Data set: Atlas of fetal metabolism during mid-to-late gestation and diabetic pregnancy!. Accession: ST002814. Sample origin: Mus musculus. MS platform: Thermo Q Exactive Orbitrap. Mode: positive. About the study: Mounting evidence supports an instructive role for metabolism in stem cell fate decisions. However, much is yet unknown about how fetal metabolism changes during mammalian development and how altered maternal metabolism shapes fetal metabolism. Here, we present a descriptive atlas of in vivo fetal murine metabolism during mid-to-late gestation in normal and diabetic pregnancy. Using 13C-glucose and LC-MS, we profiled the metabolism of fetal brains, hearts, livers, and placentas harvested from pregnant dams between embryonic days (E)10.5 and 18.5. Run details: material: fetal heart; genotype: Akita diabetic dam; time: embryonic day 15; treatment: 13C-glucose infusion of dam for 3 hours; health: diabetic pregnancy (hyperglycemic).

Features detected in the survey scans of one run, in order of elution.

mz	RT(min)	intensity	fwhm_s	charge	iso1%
188.0681	4.08	6.1e4	29	-	-
166.0285	4.08	5.8e4	22	-	-
240.1423	4.08	5.3e4	223	-	-
329.0840	4.08	4.5e4	38	-	-
404.2177	4.08	4.1e4	26	-	-
332.1700	4.08	4.0e4	22	-	-
181.0528	4.08	4.0e4	32	-	-
149.0598	4.08	3.6e4	26	-	-
103.0546	4.08	3.0e4	26	-	-
152.0377	4.08	2.8e4	32	-	-
189.0870	4.08	2.6e4	42	-	-
331.1647	4.08	2.3e4	19	-	-
248.0640	4.08	2.3e4	32	-	-
166.0772	4.08	2.2e4	29	-	-
212.0782	4.08	2.2e4	61	-	-
421.1374	4.08	2.2e4	32	-	-
198.0888	4.08	2.1e4	19	-	-
118.0654	4.08	2.0e4	29	-	-
437.1697	4.08	1.7e4	23	-	-
254.1232	4.08	1.6e4	35	-	-
334.1589	4.08	1.5e4	29	-	-
149.0809	4.08	1.3e4	32	-	-
209.1214	4.08	1.3e4	19	-	-
472.1805	4.08	1.3e4	16	-	-
290.1344	4.08	1.3e4	35	-	-
154.0500	4.08	1.2e4	26	-	-
325.1867	4.08	1.2e4	26	-	-
240.0842	4.08	1.1e4	32	-	-
184.1180	4.13	1.7e5	32	-	-
298.1143	4.13	1.5e5	35	1	12
212.0633	4.13	8.2e4	10	-	-
212.1309	4.13	7.4e4	22	-	-
212.0732	4.13	3.5e4	32	-	-
167.0835	4.13	3.4e4	26	-	-
212.1150	4.13	3.3e4	29	-	-
350.1206	4.13	2.8e4	42	-	-
352.1235	4.13	2.5e4	35	-	-
244.0634	4.13	1.9e4	19	-	-
131.0493	4.13	1.9e4	26	-	-
297.1653	4.13	1.6e4	26	-	-
171.0881	4.13	1.4e4	51	-	-
450.1899	4.13	1.4e4	35	-	-
533.2271	4.13	1.2e4	32	-	-
320.0964	4.13	1.2e4	22	-	-
505.2326	4.18	2.2e5	45	1	27
294.1544	4.18	1.8e5	42	1	18
114.0553	4.18	1.8e5	38	-	-
189.0733	4.18	1.6e5	32	-	-
527.2137	4.18	3.2e4	35	-	-
302.1594	4.18	3.1e4	19	-	-
300.1744	4.18	2.7e4	42	-	-
336.1924	4.18	1.9e4	96	-	-
276.1439	4.18	1.8e4	32	-	-
171.1379	4.18	1.7e4	26	-	-
406.1332	4.18	1.4e4	13	-	-
478.1459	4.18	1.1e4	22	-	-
119.0705	4.24	1.7e5	26	-	-
159.0628	4.24	1.2e5	26	-	-
316.1365	4.24	4.6e4	42	-	-
227.1388	4.24	4.3e4	48	-	-
287.1211	4.24	3.9e4	35	-	-
166.0309	4.24	3.8e4	19	-	-
281.1404	4.24	3.2e4	19	-	-
236.1127	4.24	2.0e4	106	-	-
269.0742	4.24	1.8e4	26	-	-
139.0978	4.24	1.6e4	16	-	-
374.1050	4.24	1.2e4	22	-	-
405.2219	4.24	1.1e4	42	-	-
171.1204	4.24	1.1e4	32	-	-
187.0964	4.24	9.3e3	55	-	-
258.0809	4.29	7.1e4	26	-	-
302.1246	4.29	6.8e4	16	-	-
293.1341	4.29	6.1e4	42	-	-
101.0601	4.29	3.8e4	26	-	-
129.1024	4.29	3.6e4	16	-	-
298.1665	4.29	3.6e4	19	-	-
252.1246	4.29	3.6e4	19	-	-
254.1403	4.29	2.2e4	13	-	-
166.0500	4.29	1.8e4	74	-	-
332.1852	4.29	1.8e4	135	-	-
476.2266	4.29	1.8e4	35	-	-
264.1075	4.29	1.6e4	42	-	-
257.0846	4.29	1.5e4	22	-	-
215.0766	4.29	9.6e3	32	-	-
212.0866	4.34	9.7e4	116	-	-
212.0845	4.34	9.0e4	160	-	-
240.1089	4.34	7.2e4	35	-	-
132.0951	4.34	4.8e4	41	-	-
573.1732	4.34	4.2e4	38	-	-
480.1619	4.34	2.0e4	26	-	-
178.0862	4.34	1.9e4	29	-	-
137.0974	4.34	1.8e4	16	-	-
286.0892	4.34	1.3e4	19	-	-
193.0948	4.40	1.6e5	89	-	-
132.1180	4.40	1.5e5	13	-	-
132.0839	4.40	8.5e4	19	-	-
268.1751	4.40	6.6e4	19	-	-
350.1443	4.40	3.6e4	35	-	-
212.1352	4.40	3.4e4	13	-	-
164.0375	4.40	3.4e4	32	-	-
